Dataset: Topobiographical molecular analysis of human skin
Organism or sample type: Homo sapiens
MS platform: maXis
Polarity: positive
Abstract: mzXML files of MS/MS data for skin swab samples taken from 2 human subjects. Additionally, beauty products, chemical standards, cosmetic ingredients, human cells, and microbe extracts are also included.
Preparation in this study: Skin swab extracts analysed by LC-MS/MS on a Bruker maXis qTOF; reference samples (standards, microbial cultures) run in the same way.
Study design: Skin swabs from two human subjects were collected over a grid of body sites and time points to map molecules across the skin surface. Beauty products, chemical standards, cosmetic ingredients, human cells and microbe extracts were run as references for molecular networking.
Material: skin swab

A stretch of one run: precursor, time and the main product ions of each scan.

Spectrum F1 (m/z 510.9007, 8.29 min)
115.110,662 | 173.154,1000 | 174.159,219 | 175.132,391 | 185.135,255 | 214.155,422 | 231.195,562 | 233.172,745 | 269.717,365 | 272.198,375 | 289.239,250 | 298.747,323 | 327.759,328 | 347.281,385 | 365.295,250 | 405.317,240 | 507.367,224 | 508.371,734

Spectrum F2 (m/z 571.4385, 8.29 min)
102.067,86 | 115.107,82 | 116.086,82 | 124.081,89 | 234.071,86 | 243.155,111 | 287.145,100 | 333.192,107 | 337.107,82 | 387.249,104 | 533.339,82 | 539.493,82 | 562.916,343 | 563.411,303 | 563.921,221 | 564.432,107 | 569.314,96 | 571.432,1000

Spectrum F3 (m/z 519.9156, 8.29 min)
115.112,252 | 173.154,450 | 214.155,126 | 231.196,141 | 233.176,87 | 243.176,133 | 269.718,107 | 270.220,133 | 272.197,97 | 289.237,85 | 298.739,113 | 299.244,105 | 510.893,1000 | 511.393,726 | 511.896,232 | 513.371,359 | 513.872,200 | 514.372,121

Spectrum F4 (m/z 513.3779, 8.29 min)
115.113,395 | 116.116,135 | 117.091,353 | 173.154,1000 | 175.134,296 | 185.134,213 | 214.155,141 | 231.195,623 | 233.174,353 | 235.183,84 | 243.176,201 | 289.239,159 | 289.282,84 | 291.219,90 | 349.259,102 | 405.322,108 | 408.296,114 | 487.322,96

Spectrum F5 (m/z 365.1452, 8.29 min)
99.112,714 | 153.071,821 | 157.106,714 | 179.186,750 | 187.155,1000 | 212.084,821 | 243.103,500 | 345.227,821

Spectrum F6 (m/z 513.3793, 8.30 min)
115.113,479 | 117.091,409 | 157.101,160 | 173.155,1000 | 174.153,185 | 175.133,275 | 177.094,128 | 185.142,134 | 203.163,115 | 214.155,211 | 231.195,735 | 233.173,339 | 243.191,188 | 275.208,121 | 289.235,185 | 291.214,204 | 371.245,144 | 463.351,109

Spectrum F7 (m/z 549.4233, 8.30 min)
102.069,66 | 135.102,55 | 228.130,82 | 245.139,76 | 341.310,103 | 406.244,78 | 421.826,60 | 540.902,300 | 541.403,208 | 541.907,121 | 542.400,69 | 543.394,89 | 543.878,73 | 546.308,80 | 546.429,62 | 547.389,69 | 547.443,101 | 549.417,1000

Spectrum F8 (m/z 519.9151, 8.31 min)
115.112,232 | 117.090,126 | 173.154,316 | 214.155,128 | 231.195,90 | 233.176,86 | 241.197,78 | 269.718,161 | 272.195,115 | 298.740,91 | 299.243,77 | 301.220,75 | 510.891,1000 | 511.393,364 | 511.896,200 | 512.398,85 | 513.369,375 | 513.872,264

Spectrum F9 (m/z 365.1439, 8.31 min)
155.086,740 | 165.070,778 | 243.097,1000 | 270.077,740

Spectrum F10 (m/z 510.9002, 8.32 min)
115.112,759 | 117.092,362 | 173.155,871 | 174.153,185 | 214.156,371 | 231.197,1000 | 232.197,207 | 233.175,638 | 241.200,241 | 243.174,284 | 249.203,246 | 269.721,534 | 270.223,198 | 289.238,250 | 298.737,190 | 357.292,263 | 507.364,190 | 508.370,595

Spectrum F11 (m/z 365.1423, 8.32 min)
137.141,733 | 164.077,800 | 199.137,666 | 243.103,1000 | 244.102,633 | 309.237,633 | 340.101,666

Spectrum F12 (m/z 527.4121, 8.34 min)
113.081,117 | 133.087,180 | 155.110,127 | 229.141,254 | 253.145,122 | 264.121,122 | 314.236,127 | 339.289,234 | 396.224,122 | 493.389,341 | 518.891,1000 | 519.389,390 | 521.362,873 | 521.879,166 | 524.363,980 | 524.860,883 | 525.365,366 | 525.433,141

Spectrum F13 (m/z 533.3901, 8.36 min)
123.040,818 | 141.109,606 | 173.159,1000 | 201.114,606 | 214.159,849 | 227.185,606 | 229.146,666 | 340.233,788 | 380.285,636 | 395.227,606 | 415.281,606 | 436.787,758 | 455.366,606 | 493.210,788 | 496.403,606 | 508.515,818 | 530.339,636 | 531.335,636

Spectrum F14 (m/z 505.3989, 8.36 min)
119.081,82 | 133.086,133 | 299.164,98 | 326.268,98 | 362.720,184 | 365.129,125 | 370.735,86 | 452.867,86 | 467.800,117 | 483.815,102 | 485.807,133 | 488.376,86 | 496.875,1000 | 497.375,254 | 498.367,86 | 499.358,297 | 499.855,230 | 500.357,86

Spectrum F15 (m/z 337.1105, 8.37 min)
97.100,863 | 199.159,909 | 234.068,1000

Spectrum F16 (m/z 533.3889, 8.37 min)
117.093,814 | 133.097,889 | 143.114,1000 | 277.919,704 | 285.191,814 | 291.155,740 | 449.248,778 | 497.397,814 | 520.003,704 | 531.377,666

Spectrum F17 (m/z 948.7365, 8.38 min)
117.094,621 | 118.095,690 | 147.101,1000 | 171.098,793 | 269.734,759 | 285.097,724 | 385.361,724 | 434.248,724 | 501.350,690 | 537.222,690 | 564.413,690 | 632.446,690 | 931.704,690 | 932.730,621 | 946.296,621 | 946.464,655 | 946.690,621

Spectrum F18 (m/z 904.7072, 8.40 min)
89.059,821 | 109.104,714 | 133.087,821 | 161.116,750 | 184.885,607 | 224.136,750 | 279.160,714 | 303.984,928 | 329.100,678 | 414.371,714 | 447.821,1000 | 451.278,714 | 647.400,571 | 887.668,500 | 888.641,464 | 898.153,678

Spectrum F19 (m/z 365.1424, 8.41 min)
121.102,955 | 133.086,909 | 141.116,1000 | 163.070,1000 | 201.154,909 | 243.103,1000 | 244.089,1000 | 251.235,1000

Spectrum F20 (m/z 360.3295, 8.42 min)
105.032,303 | 106.038,88 | 163.075,1000 | 164.079,103 | 176.970,75 | 360.326,156

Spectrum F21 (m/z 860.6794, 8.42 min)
79.058,679 | 125.061,750 | 141.092,786 | 171.135,750 | 173.155,679 | 231.196,929 | 233.117,679 | 243.115,750 | 263.130,750 | 309.195,857 | 336.222,679 | 385.806,822 | 444.374,679 | 481.256,822 | 503.352,714 | 581.881,929 | 843.639,929 | 857.476,1000

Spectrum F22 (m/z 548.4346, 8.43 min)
115.114,268 | 117.092,141 | 173.155,379 | 175.132,206 | 231.195,163 | 233.171,108 | 243.171,216 | 270.218,255 | 295.230,206 | 298.739,219 | 356.784,167 | 531.394,137 | 535.444,121 | 539.913,1000 | 540.413,784 | 541.412,183 | 542.390,265 | 542.897,216

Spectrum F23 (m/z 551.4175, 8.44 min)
115.110,144 | 117.098,148 | 173.154,323 | 214.155,160 | 231.197,226 | 299.238,171 | 327.763,144 | 413.265,311 | 539.912,1000 | 540.416,529 | 540.916,545 | 542.392,724 | 542.889,397 | 543.390,311 | 545.381,156 | 548.429,401 | 548.924,611 | 549.430,518

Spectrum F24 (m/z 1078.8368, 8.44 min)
123.943,916 | 173.153,708 | 176.143,792 | 189.942,916 | 197.044,792 | 216.923,833 | 231.198,666 | 233.084,833 | 285.201,833 | 335.173,875 | 429.237,792 | 486.346,792 | 601.124,792 | 658.523,875 | 687.059,792 | 1037.158,916 | 1038.394,1000 | 1062.788,708

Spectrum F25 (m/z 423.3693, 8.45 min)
109.101,312 | 121.101,209 | 123.117,175 | 161.132,160 | 201.163,217 | 205.194,354 | 217.195,452 | 218.200,175 | 219.175,422 | 231.211,205 | 241.191,179 | 245.190,217 | 245.225,338 | 271.239,236 | 313.252,182 | 327.267,1000 | 328.270,479 | 339.267,262

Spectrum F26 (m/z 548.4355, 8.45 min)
115.112,152 | 117.092,115 | 173.154,368 | 175.131,76 | 214.154,101 | 231.194,194 | 269.720,78 | 270.225,111 | 299.245,163 | 301.220,164 | 385.800,78 | 413.263,106 | 539.913,1000 | 540.416,787 | 540.912,442 | 541.421,156 | 542.391,373 | 542.891,246

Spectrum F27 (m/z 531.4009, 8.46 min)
112.089,248 | 115.110,109 | 116.114,73 | 117.091,427 | 135.105,88 | 139.048,73 | 141.113,1000 | 142.117,142 | 173.154,142 | 175.133,212 | 204.148,80 | 208.133,80 | 215.024,73 | 233.172,157 | 425.334,80 | 493.385,80 | 513.414,77 | 521.323,73

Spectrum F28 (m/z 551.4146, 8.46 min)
115.113,314 | 173.155,437 | 214.157,135 | 231.195,259 | 233.176,135 | 269.718,132 | 272.198,176 | 289.240,119 | 539.913,636 | 540.417,683 | 540.917,548 | 541.416,178 | 542.390,611 | 542.895,372 | 543.394,225 | 548.426,868 | 548.928,1000 | 549.431,433

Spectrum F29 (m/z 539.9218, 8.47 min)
115.113,554 | 117.092,357 | 173.154,1000 | 174.160,509 | 175.134,325 | 214.156,433 | 231.198,949 | 233.175,484 | 241.205,318 | 243.172,318 | 269.718,751 | 289.236,286 | 298.742,962 | 299.243,376 | 301.220,286 | 327.763,312 | 347.287,465 | 405.320,407

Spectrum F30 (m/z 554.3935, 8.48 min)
115.112,66 | 173.153,162 | 214.155,117 | 231.199,63 | 243.175,165 | 272.697,78 | 289.241,90 | 301.213,86 | 330.738,77 | 487.313,63 | 542.390,105 | 542.892,263 | 543.396,108 | 543.902,64 | 550.905,722 | 551.407,1000 | 551.908,626 | 552.406,193

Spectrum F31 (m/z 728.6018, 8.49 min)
141.114,81 | 177.108,181 | 283.264,92 | 292.224,81 | 337.102,373 | 338.100,88 | 340.112,85 | 352.215,85 | 423.347,81 | 429.286,88 | 438.342,92 | 445.859,88 | 538.029,92 | 667.534,81 | 694.532,81 | 711.570,192 | 712.573,135 | 728.594,1000

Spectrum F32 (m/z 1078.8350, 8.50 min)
111.044,107 | 115.110,243 | 117.093,140 | 173.155,1000 | 175.132,266 | 231.195,243 | 233.179,107 | 252.185,103 | 289.237,313 | 290.235,117 | 291.218,107 | 307.253,168 | 347.279,164 | 405.318,140 | 406.328,103 | 423.332,149 | 1061.789,145 | 1075.507,107

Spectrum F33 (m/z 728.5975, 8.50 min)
107.091,74 | 125.095,65 | 131.105,65 | 133.087,140 | 135.119,65 | 161.100,62 | 169.068,74 | 177.111,86 | 227.125,95 | 231.194,71 | 337.104,214 | 341.336,62 | 351.197,71 | 385.375,98 | 711.564,255 | 713.548,71 | 714.341,74 | 728.587,1000

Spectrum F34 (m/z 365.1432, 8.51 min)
101.062,618 | 158.961,588 | 165.085,618 | 169.120,559 | 224.153,559 | 243.097,1000 | 301.752,588

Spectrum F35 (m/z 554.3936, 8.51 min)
115.111,109 | 173.155,144 | 174.156,74 | 214.157,161 | 243.173,94 | 272.196,121 | 301.716,81 | 330.237,89 | 330.739,110 | 371.245,70 | 542.395,178 | 542.894,268 | 543.396,218 | 543.890,89 | 550.904,706 | 551.408,1000 | 551.908,667 | 552.410,254

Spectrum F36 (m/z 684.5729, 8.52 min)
101.058,130 | 147.118,125 | 177.112,380 | 197.225,125 | 222.143,130 | 225.160,141 | 227.132,182 | 341.340,162 | 355.280,130 | 366.133,146 | 366.292,125 | 371.297,130 | 415.249,162 | 515.347,182 | 591.425,125 | 667.536,1000 | 668.541,391 | 669.549,141

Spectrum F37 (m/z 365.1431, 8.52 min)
151.096,1000 | 243.099,682 | 281.837,864 | 301.873,864 | 363.258,864

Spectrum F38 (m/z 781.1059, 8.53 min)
116.120,386 | 117.091,632 | 118.093,351 | 129.987,351 | 173.153,1000 | 176.122,439 | 176.162,404 | 233.170,404 | 247.158,368 | 275.987,351 | 283.265,351 | 349.273,404 | 454.773,386 | 499.255,386 | 557.355,368 | 717.671,368 | 768.614,368 | 778.567,439

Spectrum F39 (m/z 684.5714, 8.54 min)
177.114,280 | 206.138,172 | 227.126,191 | 241.198,166 | 257.175,159 | 275.168,153 | 291.185,166 | 341.337,338 | 368.251,159 | 380.289,166 | 383.209,191 | 416.258,223 | 474.905,166 | 581.881,178 | 667.472,306 | 667.534,1000 | 668.540,522 | 682.537,198

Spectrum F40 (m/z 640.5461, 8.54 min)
117.093,125 | 133.091,345 | 179.127,125 | 183.116,143 | 203.163,131 | 215.143,155 | 233.177,286 | 234.178,119 | 243.171,131 | 253.288,125 | 284.215,143 | 308.727,143 | 333.196,125 | 371.228,173 | 437.414,155 | 595.639,125 | 623.509,1000 | 624.510,488

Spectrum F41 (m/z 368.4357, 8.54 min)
243.103,109 | 352.401,131 | 366.135,1000

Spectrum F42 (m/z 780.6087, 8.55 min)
129.091,180 | 131.068,205 | 173.154,1000 | 175.137,359 | 187.942,188 | 220.180,180 | 233.174,291 | 247.196,265 | 255.225,197 | 265.169,188 | 308.126,188 | 323.180,256 | 365.135,214 | 413.307,197 | 423.289,197 | 619.473,197 | 776.461,214 | 778.596,273

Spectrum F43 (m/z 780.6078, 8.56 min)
115.113,539 | 116.123,404 | 117.091,1000 | 156.119,481 | 173.154,558 | 185.134,461 | 299.725,384 | 346.984,500 | 357.262,384 | 371.248,442 | 377.306,384 | 395.844,423 | 565.812,481 | 608.213,423 | 741.416,558 | 777.562,539 | 778.274,500 | 778.526,442

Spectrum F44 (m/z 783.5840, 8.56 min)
117.090,176 | 118.091,126 | 144.079,76 | 165.131,96 | 173.155,239 | 175.132,123 | 227.206,103 | 231.196,179 | 255.155,86 | 365.140,96 | 511.411,93 | 533.381,80 | 539.431,80 | 780.594,1000 | 781.094,840 | 781.523,136 | 781.594,462 | 783.576,671

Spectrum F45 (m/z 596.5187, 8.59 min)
133.085,337 | 153.158,95 | 177.113,222 | 179.127,111 | 192.149,99 | 217.198,115 | 251.238,91 | 327.207,357 | 328.210,187 | 341.342,115 | 385.377,123 | 411.377,131 | 447.404,115 | 579.482,1000 | 580.485,302 | 581.488,131 | 594.411,167 | 594.915,111

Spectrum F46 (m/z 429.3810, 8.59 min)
96.090,473 | 107.084,363 | 121.096,454 | 130.078,418 | 137.136,436 | 152.113,473 | 157.106,418 | 175.055,509 | 175.116,436 | 177.113,418 | 223.175,418 | 226.224,400 | 271.149,436 | 325.281,382 | 367.339,400 | 411.362,1000 | 412.365,618 | 427.299,636

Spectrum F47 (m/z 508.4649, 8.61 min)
111.117,53 | 127.151,56 | 132.989,63 | 133.087,220 | 134.087,56 | 169.158,97 | 177.113,87 | 198.237,60 | 221.134,56 | 239.149,275 | 241.175,56 | 279.203,58 | 341.340,75 | 342.342,104 | 447.400,87 | 491.432,1000 | 492.435,430 | 493.442,101

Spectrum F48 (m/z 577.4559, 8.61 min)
134.117,70 | 203.163,74 | 233.175,83 | 234.184,119 | 243.183,179 | 272.201,99 | 298.738,77 | 322.911,80 | 357.288,87 | 442.845,80 | 536.443,77 | 541.404,74 | 568.880,80 | 568.933,231 | 569.433,228 | 569.935,99 | 575.427,122 | 577.450,1000

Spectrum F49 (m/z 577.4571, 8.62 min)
115.111,322 | 117.093,86 | 139.113,104 | 173.152,275 | 175.133,109 | 231.193,90 | 232.196,81 | 233.171,141 | 269.722,104 | 298.739,111 | 405.322,93 | 568.933,1000 | 569.437,625 | 569.937,338 | 571.409,201 | 571.915,134 | 572.413,132 | 575.423,88

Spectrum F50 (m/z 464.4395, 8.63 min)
101.095,48 | 117.090,55 | 133.086,64 | 135.088,45 | 151.097,48 | 177.114,50 | 195.124,250 | 200.959,50 | 239.154,71 | 255.273,71 | 256.274,48 | 269.290,48 | 287.169,52 | 311.298,48 | 315.188,52 | 447.403,1000 | 448.408,293 | 449.413,129

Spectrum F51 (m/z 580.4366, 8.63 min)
115.114,116 | 117.092,169 | 173.156,380 | 175.130,125 | 231.200,141 | 233.175,180 | 241.197,127 | 269.719,241 | 328.765,127 | 330.239,114 | 347.277,141 | 568.935,432 | 569.437,488 | 571.413,368 | 571.915,305 | 577.444,1000 | 577.948,862 | 578.447,377

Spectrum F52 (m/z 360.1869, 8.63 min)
105.034,368 | 106.036,48 | 163.002,55 | 163.075,1000 | 163.124,50 | 164.080,158 | 165.080,46 | 240.034,50 | 295.048,46 | 317.968,48

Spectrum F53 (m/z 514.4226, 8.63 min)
105.032,176 | 147.121,147 | 163.108,154 | 177.093,735 | 183.178,147 | 189.113,154 | 219.051,176 | 271.188,132 | 365.311,169 | 377.186,140 | 410.365,140 | 419.370,140 | 421.728,140 | 459.295,140 | 494.445,140 | 495.840,147 | 512.401,221 | 514.418,1000

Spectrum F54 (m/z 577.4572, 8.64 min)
115.113,141 | 117.092,113 | 173.154,385 | 174.156,78 | 175.135,77 | 231.196,106 | 233.174,169 | 269.717,121 | 270.220,128 | 298.740,116 | 301.220,82 | 327.760,73 | 568.935,1000 | 569.435,730 | 569.938,230 | 570.439,111 | 571.411,244 | 571.911,163

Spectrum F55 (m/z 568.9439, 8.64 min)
115.112,590 | 159.137,304 | 173.154,1000 | 174.157,411 | 175.133,563 | 231.195,643 | 233.173,482 | 241.205,241 | 261.210,384 | 272.704,438 | 289.238,429 | 291.216,357 | 298.738,348 | 299.246,375 | 301.217,447 | 405.326,250 | 423.833,313 | 566.440,277

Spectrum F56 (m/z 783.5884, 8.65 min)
115.112,134 | 117.091,89 | 118.093,50 | 173.153,186 | 174.153,43 | 175.130,55 | 231.196,83 | 233.173,59 | 260.234,40 | 269.718,43 | 291.213,54 | 429.283,56 | 768.583,47 | 772.084,70 | 773.088,66 | 780.593,990 | 781.096,1000 | 781.595,504

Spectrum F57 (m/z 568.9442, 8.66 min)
115.112,384 | 117.091,351 | 173.153,1000 | 175.138,183 | 214.156,233 | 231.195,627 | 232.184,168 | 233.176,276 | 241.201,165 | 269.719,362 | 270.218,201 | 272.195,197 | 289.241,355 | 298.742,455 | 301.220,219 | 313.203,201 | 327.763,208 | 347.281,240

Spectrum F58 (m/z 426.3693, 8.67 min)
127.153,135 | 135.079,122 | 135.119,173 | 158.132,128 | 165.123,128 | 213.272,122 | 233.078,141 | 324.332,199 | 325.328,141 | 335.337,122 | 347.814,135 | 383.366,154 | 407.298,135 | 426.367,1000

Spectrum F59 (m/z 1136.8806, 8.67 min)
115.113,1000 | 117.094,526 | 231.196,895 | 232.095,605 | 349.262,526 | 454.315,658 | 544.235,605 | 653.299,500 | 786.995,631 | 1101.376,553 | 1133.804,421

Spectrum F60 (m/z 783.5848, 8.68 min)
97.067,28 | 115.112,99 | 117.090,88 | 173.154,118 | 174.158,26 | 231.195,47 | 233.177,46 | 234.178,24 | 255.235,42 | 289.241,24 | 427.316,29 | 621.416,25 | 772.075,29 | 772.577,36 | 774.562,25 | 780.595,908 | 781.096,1000 | 781.596,502

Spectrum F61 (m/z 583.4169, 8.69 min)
115.112,60 | 173.155,82 | 185.134,49 | 214.156,74 | 233.171,39 | 243.178,86 | 272.697,43 | 301.218,44 | 371.243,30 | 429.279,37 | 571.411,126 | 571.912,91 | 572.415,90 | 572.923,38 | 579.927,609 | 580.427,1000 | 580.929,688 | 581.432,289

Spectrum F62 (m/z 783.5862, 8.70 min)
115.113,111 | 117.090,29 | 173.155,191 | 174.156,31 | 175.135,30 | 231.196,31 | 233.174,60 | 255.232,20 | 289.236,30 | 365.135,46 | 366.144,21 | 772.082,32 | 772.586,42 | 780.594,591 | 781.095,1000 | 781.597,426 | 781.735,30 | 783.575,633

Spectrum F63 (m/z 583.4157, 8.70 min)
115.111,76 | 173.154,145 | 185.136,47 | 214.157,90 | 231.195,91 | 243.175,70 | 272.697,43 | 289.238,37 | 301.216,88 | 571.411,111 | 571.915,162 | 572.413,83 | 572.914,39 | 578.774,39 | 579.925,675 | 580.427,1000 | 580.928,670 | 581.429,220

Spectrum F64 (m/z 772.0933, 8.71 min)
115.112,734 | 117.092,295 | 173.156,1000 | 174.158,281 | 233.176,309 | 249.209,352 | 250.203,316 | 261.202,367 | 269.717,259 | 289.238,403 | 298.738,288 | 301.224,273 | 327.759,331 | 347.276,360 | 356.777,309 | 365.791,266 | 366.140,259 | 405.325,259

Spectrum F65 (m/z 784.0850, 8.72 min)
115.112,59 | 117.091,53 | 118.093,24 | 173.153,116 | 231.197,63 | 233.173,38 | 269.718,19 | 289.240,21 | 298.739,19 | 365.134,39 | 369.261,21 | 772.084,43 | 772.576,38 | 780.595,641 | 781.097,1000 | 781.599,444 | 782.100,252 | 784.076,351

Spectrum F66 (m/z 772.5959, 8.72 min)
115.111,960 | 117.092,699 | 173.154,1000 | 231.198,691 | 233.171,520 | 269.720,536 | 272.187,260 | 289.236,317 | 298.739,529 | 327.760,325 | 336.768,317 | 338.107,268 | 356.787,398 | 365.134,390 | 371.230,268 | 386.791,285 | 394.812,341 | 414.813,341

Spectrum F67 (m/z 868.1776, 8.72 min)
101.097,164 | 115.111,1000 | 117.092,299 | 173.154,829 | 174.161,358 | 175.130,239 | 214.162,209 | 227.198,179 | 231.197,694 | 233.173,493 | 407.302,313 | 578.753,187 | 736.519,172 | 785.545,224 | 859.675,187 | 865.417,209 | 866.078,299 | 866.557,179

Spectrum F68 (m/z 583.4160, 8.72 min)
116.115,50 | 117.090,44 | 173.154,119 | 174.155,56 | 231.194,72 | 243.173,105 | 272.198,99 | 330.741,46 | 371.237,69 | 571.415,138 | 571.918,141 | 572.416,129 | 572.917,51 | 578.786,45 | 579.924,655 | 580.428,1000 | 580.929,454 | 581.427,167

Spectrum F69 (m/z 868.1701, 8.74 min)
115.113,253 | 117.092,486 | 173.154,1000 | 175.134,387 | 176.141,200 | 201.111,160 | 231.195,347 | 233.175,393 | 289.233,207 | 315.195,153 | 325.277,160 | 371.240,213 | 443.306,233 | 663.476,153 | 859.135,160 | 861.054,160 | 865.664,227 | 866.661,160

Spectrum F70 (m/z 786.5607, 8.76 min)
115.112,35 | 117.089,26 | 173.154,22 | 301.216,26 | 365.136,105 | 429.284,22 | 485.357,20 | 737.501,21 | 775.569,23 | 776.061,26 | 782.600,30 | 783.071,750 | 783.575,1000 | 783.698,20 | 784.074,408 | 784.228,20 | 784.576,217 | 786.552,220

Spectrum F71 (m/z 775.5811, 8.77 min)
115.112,462 | 117.091,349 | 157.124,168 | 173.156,714 | 227.197,206 | 231.196,361 | 232.196,260 | 233.172,193 | 241.195,177 | 269.723,370 | 272.199,307 | 301.217,193 | 337.111,210 | 429.285,231 | 772.077,697 | 772.581,1000 | 773.078,571 | 773.580,647

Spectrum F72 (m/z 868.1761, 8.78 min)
97.066,176 | 102.101,169 | 115.115,289 | 117.093,303 | 173.152,1000 | 175.133,211 | 227.203,190 | 231.196,774 | 233.172,169 | 291.218,296 | 313.200,239 | 347.275,225 | 445.316,183 | 465.348,183 | 783.100,176 | 801.607,169 | 849.883,176 | 861.742,183

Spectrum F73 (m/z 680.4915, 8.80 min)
123.117,88 | 168.133,104 | 239.169,88 | 327.084,378 | 337.109,271 | 365.138,642 | 383.142,363 | 384.142,159 | 384.207,96 | 423.289,100 | 439.205,347 | 440.196,239 | 495.265,390 | 496.141,100 | 663.455,1000 | 664.458,522 | 665.458,108 | 678.990,92

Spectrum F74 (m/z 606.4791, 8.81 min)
115.112,274 | 173.155,339 | 174.159,145 | 231.194,391 | 269.717,109 | 299.728,117 | 327.766,137 | 356.777,186 | 416.327,113 | 597.957,1000 | 598.145,121 | 598.455,669 | 598.955,331 | 599.453,218 | 600.438,355 | 600.938,141 | 601.429,218 | 603.421,169
